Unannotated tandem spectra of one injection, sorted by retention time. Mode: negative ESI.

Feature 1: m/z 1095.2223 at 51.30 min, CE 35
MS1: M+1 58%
690.664 / 100 | 442.028 / 78 | 789.327 / 50 | 381.057 / 41 | 650.193 / 27 | 385.002 / 24 | 530.431 / 22 | 430.745 / 21 | 684.356 / 20 | 606.660 / 20

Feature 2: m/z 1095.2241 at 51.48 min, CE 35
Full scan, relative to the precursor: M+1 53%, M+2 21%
442.016 / 100 | 334.861 / 81 | 502.286 / 76 | 443.687 / 63 | 371.771 / 43 | 510.055 / 41 | 936.787 / 40 | 526.309 / 40 | 401.854 / 38 | 698.480 / 38

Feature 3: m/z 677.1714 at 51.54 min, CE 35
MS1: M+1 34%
644.247 / 100 | 633.184 / 62 | 600.255 / 34 | 299.057 / 26 | 645.249 / 23 | 635.165 / 16 | 601.259 / 9 | 442.014 / 6 | 381.052 / 5 | 502.294 / 5

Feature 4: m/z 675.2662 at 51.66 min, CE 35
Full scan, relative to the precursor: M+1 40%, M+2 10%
599.254 / 100 | 442.027 / 41 | 381.059 / 35 | 334.879 / 32 | 620.178 / 19 | 581.758 / 19 | 373.271 / 19 | 375.059 / 18 | 525.905 / 17 | 539.917 / 17

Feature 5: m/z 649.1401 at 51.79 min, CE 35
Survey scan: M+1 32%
442.032 / 100 | 589.148 / 91 | 334.871 / 77 | 472.268 / 56 | 472.059 / 53 | 473.267 / 48 | 472.142 / 44 | 239.232 / 40 | 399.789 / 39 | 489.772 / 39

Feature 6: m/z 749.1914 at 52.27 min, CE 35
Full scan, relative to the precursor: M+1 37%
442.018 / 100 | 480.440 / 95 | 526.219 / 91 | 581.565 / 85 | 427.059 / 69 | 241.074 / 68 | 259.083 / 64 | 249.777 / 63 | 360.408 / 62 | 466.176 / 60

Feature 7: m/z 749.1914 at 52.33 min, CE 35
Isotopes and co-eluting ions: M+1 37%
706.209 / 100 | 705.205 / 84 | 661.180 / 25 | 662.184 / 23 | 707.212 / 12 | 687.196 / 12 | 688.200 / 11 | 587.142 / 5 | 663.189 / 2 | 588.145 / 2

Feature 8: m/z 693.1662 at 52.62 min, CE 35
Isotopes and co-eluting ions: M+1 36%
517.303 / 100 | 442.009 / 33 | 675.278 / 32 | 502.280 / 20 | 522.956 / 19 | 447.909 / 16 | 518.397 / 14 | 490.157 / 13 | 633.262 / 13 | 449.542 / 13

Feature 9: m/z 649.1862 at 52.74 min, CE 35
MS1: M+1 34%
313.072 / 100 | 607.168 / 18 | 314.075 / 16 | 355.082 / 8 | 298.048 / 6 | 608.171 / 6 | 297.041 / 3 | 517.135 / 2 | 589.157 / 2 | 269.046 / 2

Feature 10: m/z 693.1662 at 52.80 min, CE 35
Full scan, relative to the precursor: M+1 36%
517.302 / 100 | 675.269 / 59 | 649.181 / 34 | 442.022 / 23 | 633.256 / 22 | 661.251 / 22 | 643.243 / 18 | 502.300 / 15 | 351.367 / 13 | 394.660 / 11

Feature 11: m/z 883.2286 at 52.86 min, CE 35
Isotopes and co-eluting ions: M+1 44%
839.243 / 100 | 442.010 / 20 | 690.634 / 18 | 381.043 / 13 | 789.271 / 8 | 381.151 / 8 | 715.696 / 8 | 421.907 / 7 | 574.828 / 7 | 422.110 / 6

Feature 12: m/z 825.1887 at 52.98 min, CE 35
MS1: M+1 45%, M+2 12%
467.177 / 100 | 415.412 / 84 | 451.495 / 81 | 736.447 / 73 | 661.637 / 72 | 552.704 / 67 | 712.039 / 66 | 454.668 / 64 | 715.408 / 61 | 255.254 / 60

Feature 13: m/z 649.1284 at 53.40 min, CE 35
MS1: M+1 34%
473.276 / 100 | 313.072 / 26 | 607.170 / 16 | 581.611 / 8 | 589.155 / 8 | 455.264 / 6 | 588.143 / 6 | 480.432 / 6 | 442.024 / 6 | 587.296 / 6

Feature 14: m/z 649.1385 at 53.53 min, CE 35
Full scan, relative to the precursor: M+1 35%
473.276 / 100 | 313.072 / 98 | 607.166 / 56 | 589.164 / 36 | 442.031 / 29 | 490.808 / 22 | 613.957 / 14 | 217.140 / 13 | 469.538 / 11 | 480.169 / 11

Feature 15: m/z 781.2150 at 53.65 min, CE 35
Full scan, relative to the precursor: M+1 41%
587.141 / 100 | 690.647 / 16 | 721.180 / 14 | 442.017 / 11 | 736.707 / 11 | 737.235 / 7 | 681.708 / 6 | 736.206 / 6 | 720.618 / 5 | 737.365 / 5

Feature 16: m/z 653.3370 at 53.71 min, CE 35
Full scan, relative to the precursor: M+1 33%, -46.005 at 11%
477.307 / 100 | 591.340 / 12 | 635.331 / 8 | 409.284 / 4 | 459.295 / 3

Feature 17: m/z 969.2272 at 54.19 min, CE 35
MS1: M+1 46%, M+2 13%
690.663 / 100 | 442.030 / 83 | 789.325 / 75 | 920.875 / 74 | 919.223 / 45 | 849.826 / 44 | 701.901 / 43 | 347.832 / 38 | 680.620 / 32 | 411.967 / 31

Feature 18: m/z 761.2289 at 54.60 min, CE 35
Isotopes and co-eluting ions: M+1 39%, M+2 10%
587.141 / 100 | 605.152 / 56 | 588.145 / 38 | 606.156 / 22 | 269.045 / 9

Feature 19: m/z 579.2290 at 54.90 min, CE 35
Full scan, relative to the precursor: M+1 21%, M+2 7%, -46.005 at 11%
532.285 / 100 | 552.526 / 19 | 502.307 / 18 | 381.061 / 15 | 441.460 / 9 | 548.917 / 8 | 195.849 / 6 | 191.985 / 6 | 411.680 / 6 | 259.154 / 6

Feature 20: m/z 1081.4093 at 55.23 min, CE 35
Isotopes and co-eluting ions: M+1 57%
789.301 / 100 | 649.539 / 50 | 526.287 / 48 | 649.860 / 45 | 552.683 / 43 | 340.872 / 42 | 650.358 / 39 | 325.688 / 37 | 849.893 / 37 | 389.004 / 37

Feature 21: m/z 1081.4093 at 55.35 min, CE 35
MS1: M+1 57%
1037.429 / 100 | 563.144 / 17 | 747.221 / 10 | 708.078 / 6 | 581.010 / 5 | 650.378 / 5 | 954.872 / 5 | 296.940 / 5 | 312.023 / 5 | 727.960 / 5

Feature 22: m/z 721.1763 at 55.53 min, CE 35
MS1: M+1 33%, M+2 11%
677.188 / 100 | 690.659 / 20 | 381.054 / 12 | 546.129 / 12 | 502.299 / 12 | 394.661 / 8 | 204.992 / 6 | 298.704 / 5 | 579.259 / 5 | 435.077 / 5

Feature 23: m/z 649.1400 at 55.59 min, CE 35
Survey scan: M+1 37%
605.155 / 100 | 581.598 / 87 | 304.924 / 63 | 269.156 / 49 | 430.852 / 45 | 292.103 / 41 | 304.966 / 41 | 304.865 / 35 | 264.747 / 35 | 292.035 / 34

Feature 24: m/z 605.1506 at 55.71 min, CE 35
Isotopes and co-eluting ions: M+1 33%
269.046 / 100 | 563.143 / 45 | 473.109 / 36 | 545.123 / 20 | 381.060 / 19 | 315.737 / 12 | 463.826 / 10 | 283.352 / 9 | 403.454 / 8 | 429.769 / 8

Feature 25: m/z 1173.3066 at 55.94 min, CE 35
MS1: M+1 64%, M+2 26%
690.673 / 100 | 425.035 / 55 | 381.063 / 49 | 410.943 / 45 | 907.247 / 39 | 613.895 / 39 | 736.763 / 32 | 613.669 / 31 | 414.118 / 29 | 1104.438 / 25

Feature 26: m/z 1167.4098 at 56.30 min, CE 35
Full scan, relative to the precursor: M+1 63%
460.448 / 100 | 502.309 / 100 | 690.675 / 90 | 976.206 / 69 | 954.701 / 67 | 558.782 / 57 | 395.387 / 56 | 919.057 / 49 | 643.526 / 47 | 920.773 / 46

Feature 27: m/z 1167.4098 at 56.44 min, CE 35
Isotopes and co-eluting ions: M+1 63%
1079.443 / 100 | 1146.786 / 30 | 690.659 / 30 | 448.195 / 25 | 1098.452 / 23 | 1098.859 / 22 | 442.054 / 21 | 1078.258 / 20 | 581.463 / 19 | 479.038 / 19

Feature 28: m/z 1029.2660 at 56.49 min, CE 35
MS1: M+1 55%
985.275 / 100 | 690.673 / 54 | 789.337 / 36 | 432.208 / 18 | 596.429 / 16 | 876.156 / 15 | 675.649 / 14 | 581.363 / 14 | 596.027 / 12 | 877.058 / 12

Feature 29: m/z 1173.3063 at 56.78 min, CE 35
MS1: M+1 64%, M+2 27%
690.660 / 100 | 552.534 / 98 | 315.734 / 57 | 920.872 / 42 | 468.807 / 42 | 1026.033 / 34 | 516.556 / 33 | 481.549 / 30 | 480.369 / 30 | 397.107 / 29

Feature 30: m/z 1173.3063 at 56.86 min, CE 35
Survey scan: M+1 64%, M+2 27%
690.651 / 100 | 552.526 / 71 | 526.237 / 37 | 320.015 / 36 | 550.636 / 28 | 614.168 / 26 | 827.270 / 26 | 756.931 / 25 | 874.858 / 23 | 861.048 / 23

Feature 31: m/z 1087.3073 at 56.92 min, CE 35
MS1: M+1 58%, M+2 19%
690.693 / 100 | 334.881 / 90 | 920.905 / 69 | 704.080 / 52 | 460.459 / 50 | 926.042 / 43 | 703.759 / 35 | 704.504 / 34 | 290.989 / 33 | 807.942 / 31

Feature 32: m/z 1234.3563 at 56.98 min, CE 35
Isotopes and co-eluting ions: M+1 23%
552.535 / 100 | 690.662 / 76 | 502.303 / 48 | 334.873 / 47 | 1227.805 / 38 | 360.397 / 35 | 502.496 / 24 | 911.105 / 23 | 1146.067 / 22 | 1228.101 / 20

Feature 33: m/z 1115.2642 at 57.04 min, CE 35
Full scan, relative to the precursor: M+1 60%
552.547 / 100 | 1004.614 / 87 | 502.317 / 72 | 690.676 / 71 | 334.880 / 66 | 604.347 / 33 | 827.828 / 32 | 316.014 / 31 | 300.987 / 31 | 654.693 / 29

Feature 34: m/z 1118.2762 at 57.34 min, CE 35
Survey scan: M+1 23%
334.872 / 100 | 552.533 / 87 | 789.330 / 73 | 581.725 / 45 | 460.446 / 44 | 480.219 / 44 | 428.319 / 43 | 457.827 / 43 | 456.229 / 42 | 358.881 / 40

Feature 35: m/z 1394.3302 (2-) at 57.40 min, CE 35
1841.770 / 100 | 552.522 / 95 | 690.636 / 94 | 502.300 / 73 | 718.836 / 65 | 394.653 / 63 | 1988.014 / 62 | 919.022 / 50 | 1783.629 / 44 | 1002.851 / 44

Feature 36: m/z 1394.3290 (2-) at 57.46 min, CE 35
552.520 / 100 | 1987.857 / 66 | 1841.651 / 64 | 789.307 / 63 | 392.583 / 39 | 425.019 / 38 | 490.425 / 33 | 1872.451 / 32 | 1275.742 / 26 | 1553.484 / 24

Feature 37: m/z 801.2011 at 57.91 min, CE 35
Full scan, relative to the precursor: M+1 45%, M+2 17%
783.195 / 100 | 771.195 / 32 | 665.153 / 12 | 285.040 / 4

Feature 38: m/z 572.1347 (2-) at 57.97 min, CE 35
471.130 / 100 | 427.140 / 21 | 472.133 / 18 | 605.154 / 10 | 307.082 / 6 | 690.680 / 4 | 428.146 / 3 | 920.877 / 3 | 1004.617 / 2 | 263.113 / 2

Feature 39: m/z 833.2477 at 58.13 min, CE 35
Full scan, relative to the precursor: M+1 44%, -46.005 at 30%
789.263 / 100 | 552.547 / 59 | 502.315 / 25 | 690.682 / 23 | 320.277 / 15 | 287.316 / 15 | 249.165 / 14 | 253.046 / 14 | 790.216 / 13 | 486.207 / 13

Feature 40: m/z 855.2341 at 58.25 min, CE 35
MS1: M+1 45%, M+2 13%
811.242 / 100 | 502.287 / 65 | 552.513 / 60 | 334.859 / 54 | 315.724 / 53 | 789.298 / 44 | 240.807 / 34 | 789.753 / 32 | 464.290 / 28 | 832.627 / 27

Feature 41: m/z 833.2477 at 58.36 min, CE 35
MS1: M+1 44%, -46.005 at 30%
690.628 / 100 | 789.297 / 73 | 334.856 / 62 | 263.102 / 56 | 425.009 / 54 | 417.012 / 40 | 435.482 / 38 | 654.670 / 30 | 580.118 / 29 | 615.547 / 29

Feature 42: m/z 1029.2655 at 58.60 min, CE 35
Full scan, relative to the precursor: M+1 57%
985.278 / 100 | 552.541 / 59 | 690.667 / 58 | 920.888 / 27 | 334.873 / 20 | 562.393 / 17 | 457.495 / 16 | 457.409 / 14 | 401.253 / 14 | 562.157 / 13

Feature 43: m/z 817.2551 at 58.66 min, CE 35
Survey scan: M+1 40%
552.523 / 100 | 789.316 / 91 | 502.304 / 90 | 334.869 / 79 | 690.655 / 73 | 230.226 / 72 | 261.860 / 50 | 501.343 / 47 | 432.110 / 45 | 334.932 / 43

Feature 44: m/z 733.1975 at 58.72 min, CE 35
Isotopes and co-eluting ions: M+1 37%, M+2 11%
690.660 / 100 | 552.529 / 75 | 334.869 / 55 | 502.296 / 38 | 240.231 / 33 | 721.013 / 25 | 244.281 / 24 | 512.123 / 24 | 277.345 / 23 | 688.848 / 23

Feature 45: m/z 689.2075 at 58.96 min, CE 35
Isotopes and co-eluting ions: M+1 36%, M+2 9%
587.142 / 100 | 588.145 / 24 | 605.153 / 6

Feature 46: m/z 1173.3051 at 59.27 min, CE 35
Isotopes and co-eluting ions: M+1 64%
1129.325 / 100 | 552.520 / 14 | 334.864 / 8 | 1065.139 / 6 | 556.658 / 5 | 1155.894 / 4 | 668.793 / 4 | 691.602 / 3 | 441.391 / 3 | 668.909 / 3

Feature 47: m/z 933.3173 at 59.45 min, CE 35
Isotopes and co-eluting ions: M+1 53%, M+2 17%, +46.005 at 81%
757.272 / 100 | 799.211 / 36 | 889.330 / 11 | 739.260 / 6 | 771.290 / 6 | 623.162 / 4 | 355.103 / 4 | 526.236 / 3 | 295.082 / 2 | 613.909 / 2

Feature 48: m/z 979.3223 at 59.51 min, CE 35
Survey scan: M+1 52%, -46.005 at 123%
552.529 / 100 | 690.664 / 55 | 555.521 / 45 | 577.803 / 41 | 408.291 / 32 | 920.096 / 32 | 526.163 / 31 | 920.884 / 30 | 622.829 / 28 | 552.341 / 26

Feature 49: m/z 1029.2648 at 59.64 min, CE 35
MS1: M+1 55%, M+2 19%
985.279 / 100 | 552.531 / 14 | 425.029 / 11 | 502.305 / 10 | 1004.604 / 9 | 334.869 / 9 | 690.661 / 9 | 460.447 / 7 | 315.733 / 6 | 473.839 / 6

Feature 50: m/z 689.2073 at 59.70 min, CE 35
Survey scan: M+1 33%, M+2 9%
587.142 / 100 | 647.200 / 79 | 629.189 / 10 | 605.153 / 3 | 334.862 / 3 | 552.519 / 2 | 527.115 / 2

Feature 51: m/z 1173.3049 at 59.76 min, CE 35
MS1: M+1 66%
1130.327 / 100 | 1129.320 / 25 | 552.533 / 10 | 690.661 / 9 | 334.868 / 5 | 920.867 / 4 | 315.734 / 4 | 460.442 / 3 | 1138.719 / 3 | 1138.464 / 3

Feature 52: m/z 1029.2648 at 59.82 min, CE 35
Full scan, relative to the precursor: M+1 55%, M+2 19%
985.277 / 100 | 986.283 / 57 | 690.655 / 15 | 334.867 / 9 | 552.528 / 9 | 425.022 / 6 | 315.732 / 5 | 842.611 / 5 | 659.175 / 5 | 398.394 / 4

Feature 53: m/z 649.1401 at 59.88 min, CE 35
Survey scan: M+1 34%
552.532 / 100 | 334.874 / 64 | 605.153 / 60 | 272.089 / 48 | 613.777 / 32 | 575.632 / 27 | 315.735 / 26 | 211.954 / 26 | 348.730 / 25 | 535.590 / 25

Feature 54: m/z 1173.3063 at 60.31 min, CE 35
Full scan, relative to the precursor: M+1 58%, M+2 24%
1129.325 / 100 | 552.520 / 24 | 1105.024 / 17 | 381.048 / 17 | 1004.568 / 12 | 729.927 / 10 | 920.859 / 9 | 866.941 / 6 | 1126.736 / 6 | 741.962 / 6

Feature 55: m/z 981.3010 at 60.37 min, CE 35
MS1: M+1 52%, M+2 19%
690.672 / 100 | 334.877 / 64 | 502.306 / 59 | 552.537 / 50 | 381.056 / 31 | 526.318 / 22 | 937.621 / 21 | 938.597 / 21 | 613.408 / 21 | 690.574 / 20

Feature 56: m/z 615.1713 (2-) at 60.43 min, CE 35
471.130 / 100 | 469.132 / 82 | 427.140 / 40 | 513.141 / 21 | 761.208 / 16 | 425.145 / 15 | 451.124 / 15 | 325.093 / 12 | 509.180 / 12 | 717.221 / 9

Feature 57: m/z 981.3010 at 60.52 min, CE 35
315.740 / 100 | 552.536 / 100 | 381.065 / 52 | 413.674 / 46 | 752.957 / 46 | 752.799 / 45 | 614.746 / 42 | 441.541 / 41 | 581.775 / 38 | 413.467 / 36

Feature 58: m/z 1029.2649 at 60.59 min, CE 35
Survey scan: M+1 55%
985.280 / 100 | 334.862 / 11 | 502.290 / 9 | 690.644 / 9 | 381.044 / 9 | 789.288 / 7 | 304.904 / 6 | 442.306 / 5 | 947.246 / 4 | 526.134 / 4

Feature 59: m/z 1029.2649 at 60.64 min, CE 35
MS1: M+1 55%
986.284 / 100 | 985.279 / 27

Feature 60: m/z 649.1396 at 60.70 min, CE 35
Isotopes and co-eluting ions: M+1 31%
552.508 / 100 | 605.148 / 68 | 334.849 / 66 | 417.041 / 48 | 266.145 / 41 | 192.943 / 36 | 228.163 / 33 | 451.816 / 32 | 276.267 / 32 | 220.795 / 29

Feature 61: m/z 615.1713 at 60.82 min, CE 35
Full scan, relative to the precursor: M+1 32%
472.134 / 100 | 471.130 / 56 | 381.051 / 47 | 428.145 / 45 | 469.135 / 37 | 552.552 / 36 | 510.036 / 27 | 470.132 / 26 | 472.034 / 24 | 349.161 / 23

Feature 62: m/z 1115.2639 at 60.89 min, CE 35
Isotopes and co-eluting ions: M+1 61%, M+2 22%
1027.288 / 100 | 690.664 / 37 | 381.058 / 25 | 444.371 / 23 | 666.190 / 22 | 315.739 / 21 | 379.435 / 18 | 560.586 / 16 | 1069.948 / 15 | 303.917 / 13

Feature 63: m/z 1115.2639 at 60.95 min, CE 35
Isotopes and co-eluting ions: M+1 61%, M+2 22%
1027.291 / 100 | 1028.295 / 82 | 1072.281 / 23 | 1071.278 / 22 | 552.535 / 10 | 334.873 / 6 | 425.030 / 4 | 1108.471 / 3 | 1070.858 / 3 | 729.647 / 2

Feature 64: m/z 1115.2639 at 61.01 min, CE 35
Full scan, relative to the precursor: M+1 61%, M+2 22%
1029.292 / 100 | 381.062 / 99 | 690.666 / 74 | 315.738 / 63 | 1028.302 / 59 | 552.533 / 42 | 398.036 / 39 | 871.560 / 35 | 552.611 / 27 | 567.699 / 24

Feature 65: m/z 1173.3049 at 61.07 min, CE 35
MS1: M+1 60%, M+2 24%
1105.013 / 100 | 381.049 / 78 | 789.321 / 69 | 502.293 / 55 | 334.861 / 54 | 1004.567 / 51 | 509.967 / 41 | 398.098 / 34 | 893.380 / 33 | 440.083 / 32

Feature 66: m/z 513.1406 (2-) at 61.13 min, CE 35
349.093 / 100 | 367.103 / 41 | 163.040 / 15 | 469.151 / 14 | 291.067 / 13 | 552.553 / 11 | 771.215 / 8 | 881.261 / 7 | 381.227 / 7 | 526.206 / 7

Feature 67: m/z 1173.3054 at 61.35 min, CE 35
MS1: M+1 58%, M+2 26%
1129.319 / 100 | 690.685 / 85 | 552.551 / 79 | 1105.081 / 77 | 1004.605 / 50 | 1093.748 / 35 | 560.878 / 27 | 322.800 / 25 | 502.902 / 24 | 1128.726 / 24

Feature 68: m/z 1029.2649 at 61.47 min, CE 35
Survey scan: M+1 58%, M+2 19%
552.541 / 100 | 690.676 / 78 | 987.289 / 55 | 502.313 / 49 | 381.076 / 44 | 276.277 / 40 | 738.636 / 37 | 574.387 / 36 | 959.920 / 27 | 425.050 / 26

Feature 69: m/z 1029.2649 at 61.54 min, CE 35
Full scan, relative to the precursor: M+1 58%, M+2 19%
985.277 / 100 | 690.678 / 26 | 381.068 / 16 | 552.553 / 14 | 334.877 / 12 | 789.347 / 9 | 430.684 / 8 | 864.243 / 6 | 418.043 / 5 | 345.422 / 5

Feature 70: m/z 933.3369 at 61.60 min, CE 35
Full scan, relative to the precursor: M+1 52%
889.358 / 100 | 552.558 / 86 | 381.077 / 72 | 425.046 / 65 | 502.323 / 62 | 334.886 / 61 | 673.226 / 50 | 690.687 / 48 | 396.408 / 46 | 816.970 / 36

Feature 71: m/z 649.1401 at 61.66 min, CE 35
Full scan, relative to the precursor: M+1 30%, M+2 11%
605.154 / 100 | 552.549 / 32 | 334.881 / 32 | 177.852 / 18 | 608.035 / 16 | 223.991 / 15 | 464.489 / 15 | 586.102 / 14 | 358.700 / 13 | 456.981 / 13

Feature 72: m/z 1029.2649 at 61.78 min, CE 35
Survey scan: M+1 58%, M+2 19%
986.293 / 100 | 690.682 / 92 | 920.901 / 80 | 334.883 / 72 | 381.070 / 71 | 502.323 / 69 | 425.046 / 69 | 789.377 / 54 | 1004.625 / 47 | 315.743 / 45

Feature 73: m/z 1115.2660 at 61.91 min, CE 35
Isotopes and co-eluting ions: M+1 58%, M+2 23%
1027.303 / 100 | 552.547 / 71 | 690.686 / 49 | 381.072 / 44 | 502.319 / 30 | 526.290 / 25 | 480.525 / 23 | 602.712 / 22 | 968.650 / 22 | 433.527 / 21

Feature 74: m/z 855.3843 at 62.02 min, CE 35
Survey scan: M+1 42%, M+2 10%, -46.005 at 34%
334.876 / 100 | 381.068 / 90 | 315.740 / 65 | 552.552 / 56 | 417.292 / 52 | 659.690 / 42 | 580.495 / 38 | 580.243 / 37 | 300.100 / 36 | 300.175 / 36

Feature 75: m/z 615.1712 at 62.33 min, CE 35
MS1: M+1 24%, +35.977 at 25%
471.130 / 100 | 427.138 / 38 | 469.129 / 38 | 513.139 / 31 | 334.872 / 26 | 552.537 / 25 | 425.143 / 18 | 509.178 / 17 | 553.173 / 17 | 502.308 / 17

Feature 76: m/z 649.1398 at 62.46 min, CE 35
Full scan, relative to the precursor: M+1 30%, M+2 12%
605.153 / 100 | 334.878 / 26 | 502.317 / 22 | 605.372 / 21 | 593.689 / 18 | 172.903 / 15 | 168.142 / 13 | 315.742 / 12 | 419.041 / 11 | 398.784 / 11

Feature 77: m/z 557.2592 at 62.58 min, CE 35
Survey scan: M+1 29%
513.141 / 100 | 471.130 / 3 | 552.527 / 3

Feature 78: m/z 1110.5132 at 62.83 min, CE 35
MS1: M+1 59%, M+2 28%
837.422 / 100 | 1092.510 / 44 | 981.477 / 28 | 690.661 / 14 | 1105.044 / 8 | 502.305 / 8 | 1017.516 / 6 | 972.546 / 5 | 1090.777 / 4 | 904.891 / 4

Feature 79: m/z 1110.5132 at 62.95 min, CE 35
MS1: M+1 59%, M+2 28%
690.652 / 100 | 1105.033 / 92 | 381.054 / 86 | 552.530 / 67 | 1004.567 / 50 | 579.714 / 36 | 425.025 / 36 | 589.835 / 33 | 783.788 / 30 | 614.025 / 26

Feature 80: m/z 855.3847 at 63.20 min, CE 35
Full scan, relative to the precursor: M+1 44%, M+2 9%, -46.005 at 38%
690.666 / 100 | 334.870 / 83 | 480.448 / 71 | 650.071 / 60 | 552.564 / 55 | 324.042 / 55 | 276.274 / 52 | 587.386 / 52 | 381.050 / 49 | 280.712 / 47

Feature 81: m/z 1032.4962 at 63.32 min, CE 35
1014.489 / 100 | 306.076 / 78 | 970.458 / 53 | 996.471 / 43 | 690.642 / 21 | 903.458 / 20 | 920.846 / 16 | 552.519 / 14 | 1004.569 / 13 | 789.311 / 12

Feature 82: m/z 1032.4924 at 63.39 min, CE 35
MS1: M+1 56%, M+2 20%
306.077 / 100 | 1014.494 / 94 | 970.465 / 53 | 690.640 / 31 | 996.479 / 27 | 334.861 / 21 | 502.294 / 19 | 920.847 / 16 | 1015.478 / 16 | 903.455 / 15

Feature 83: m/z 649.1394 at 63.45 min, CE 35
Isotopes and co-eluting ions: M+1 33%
605.153 / 100 | 381.054 / 31 | 442.025 / 21 | 552.521 / 20 | 480.526 / 13 | 461.688 / 12 | 521.981 / 12 | 276.223 / 11 | 366.665 / 10 | 461.554 / 10

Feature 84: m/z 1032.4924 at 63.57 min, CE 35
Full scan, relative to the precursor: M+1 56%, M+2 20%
552.532 / 100 | 1016.511 / 99 | 442.031 / 96 | 306.076 / 79 | 690.675 / 76 | 334.871 / 57 | 394.668 / 48 | 942.293 / 46 | 800.003 / 43 | 613.806 / 30

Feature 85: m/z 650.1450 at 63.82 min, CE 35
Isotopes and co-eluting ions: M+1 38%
552.539 / 100 | 502.307 / 54 | 442.034 / 52 | 315.739 / 39 | 343.696 / 35 | 298.673 / 34 | 287.963 / 23 | 552.241 / 23 | 628.482 / 22 | 405.749 / 21

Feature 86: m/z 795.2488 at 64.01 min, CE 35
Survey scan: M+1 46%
751.261 / 100 | 442.035 / 26 | 552.541 / 23 | 708.903 / 12 | 334.884 / 11 | 360.247 / 11 | 494.343 / 8 | 274.337 / 7 | 614.212 / 7 | 565.063 / 7

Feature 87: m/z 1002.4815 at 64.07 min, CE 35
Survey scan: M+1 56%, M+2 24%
306.077 / 100 | 552.531 / 52 | 690.659 / 41 | 334.876 / 25 | 442.005 / 25 | 381.046 / 23 | 442.042 / 22 | 425.033 / 21 | 276.263 / 21 | 381.066 / 17

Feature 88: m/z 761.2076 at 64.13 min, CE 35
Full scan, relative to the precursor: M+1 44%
571.182 / 100 | 573.177 / 96 | 615.180 / 72 | 427.140 / 51 | 617.168 / 38 | 655.222 / 28 | 717.222 / 17 | 552.535 / 15 | 442.030 / 14 | 509.180 / 12

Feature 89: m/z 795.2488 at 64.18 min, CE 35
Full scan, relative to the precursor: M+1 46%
690.652 / 100 | 334.864 / 67 | 381.053 / 53 | 552.521 / 52 | 789.313 / 42 | 480.744 / 32 | 695.111 / 31 | 752.273 / 27 | 403.488 / 25 | 339.023 / 24

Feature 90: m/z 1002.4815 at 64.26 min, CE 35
306.077 / 100 | 984.485 / 11 | 442.018 / 11 | 690.657 / 10 | 920.855 / 8 | 502.294 / 7 | 362.180 / 6 | 334.863 / 5 | 306.743 / 5 | 420.733 / 4

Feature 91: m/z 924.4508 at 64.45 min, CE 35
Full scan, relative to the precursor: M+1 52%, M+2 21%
839.427 / 100 | 821.414 / 48 | 908.448 / 45 | 690.662 / 22 | 838.430 / 17 | 581.592 / 14 | 526.208 / 14 | 820.428 / 14 | 882.472 / 12 | 325.159 / 12

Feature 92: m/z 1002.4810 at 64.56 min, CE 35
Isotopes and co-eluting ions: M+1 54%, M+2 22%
690.639 / 100 | 526.216 / 81 | 442.013 / 75 | 920.803 / 56 | 480.434 / 54 | 334.871 / 49 | 315.734 / 49 | 381.053 / 49 | 862.422 / 47 | 357.346 / 34

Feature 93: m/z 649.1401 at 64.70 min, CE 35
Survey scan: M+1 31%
605.154 / 100 | 581.637 / 38 | 442.005 / 31 | 480.485 / 27 | 315.723 / 25 | 442.034 / 23 | 502.306 / 22 | 552.559 / 21 | 381.040 / 20 | 381.075 / 19

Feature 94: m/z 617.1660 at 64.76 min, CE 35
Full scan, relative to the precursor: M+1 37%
409.129 / 100 | 573.178 / 61 | 453.120 / 14 | 211.076 / 7 | 471.128 / 6 | 442.030 / 6 | 315.735 / 4 | 502.310 / 4 | 451.021 / 4 | 391.210 / 2

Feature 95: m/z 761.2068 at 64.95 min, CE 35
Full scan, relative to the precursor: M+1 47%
571.182 / 100 | 573.177 / 97 | 615.179 / 93 | 427.140 / 57 | 617.167 / 54 | 469.149 / 17 | 509.184 / 15 | 717.221 / 13 | 442.031 / 11 | 409.127 / 9

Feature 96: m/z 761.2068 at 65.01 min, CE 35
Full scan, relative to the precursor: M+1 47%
571.183 / 100 | 573.177 / 100 | 615.180 / 91 | 617.168 / 52 | 427.141 / 47 | 616.184 / 33 | 572.186 / 30 | 655.218 / 30 | 690.634 / 24 | 717.217 / 18

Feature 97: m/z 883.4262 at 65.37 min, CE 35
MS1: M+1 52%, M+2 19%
853.420 / 100 | 865.420 / 84 | 821.428 / 55 | 734.395 / 46 | 502.210 / 26 | 690.653 / 17 | 315.730 / 9 | 778.374 / 8 | 381.037 / 8 | 752.407 / 7

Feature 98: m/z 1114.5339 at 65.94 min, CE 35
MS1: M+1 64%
1027.504 / 100 | 1009.500 / 68 | 1096.532 / 58 | 442.020 / 31 | 1070.536 / 28 | 690.660 / 27 | 1004.578 / 22 | 334.864 / 17 | 850.025 / 14 | 526.247 / 13

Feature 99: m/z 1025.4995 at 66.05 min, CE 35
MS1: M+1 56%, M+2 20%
1007.495 / 100 | 896.459 / 49 | 1004.572 / 20 | 920.881 / 15 | 384.062 / 15 | 518.124 / 14 | 480.491 / 14 | 748.734 / 13 | 687.328 / 13 | 425.208 / 13

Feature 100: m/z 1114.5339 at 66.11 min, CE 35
984.504 / 100 | 1028.492 / 93 | 442.016 / 69 | 1105.063 / 67 | 1071.531 / 65 | 1004.616 / 60 | 502.306 / 58 | 334.883 / 48 | 552.556 / 46 | 983.786 / 43

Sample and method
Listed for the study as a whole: Petroselinum crispum, blank sample
Mass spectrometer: LTQ-FT (Thermo Fisher Scientific)
This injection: cultivar: Paramount; organism: Petroselinum crispum; treatment: greenhouse grown; tissue: shoot
Title: LC-MS analysis of parsley
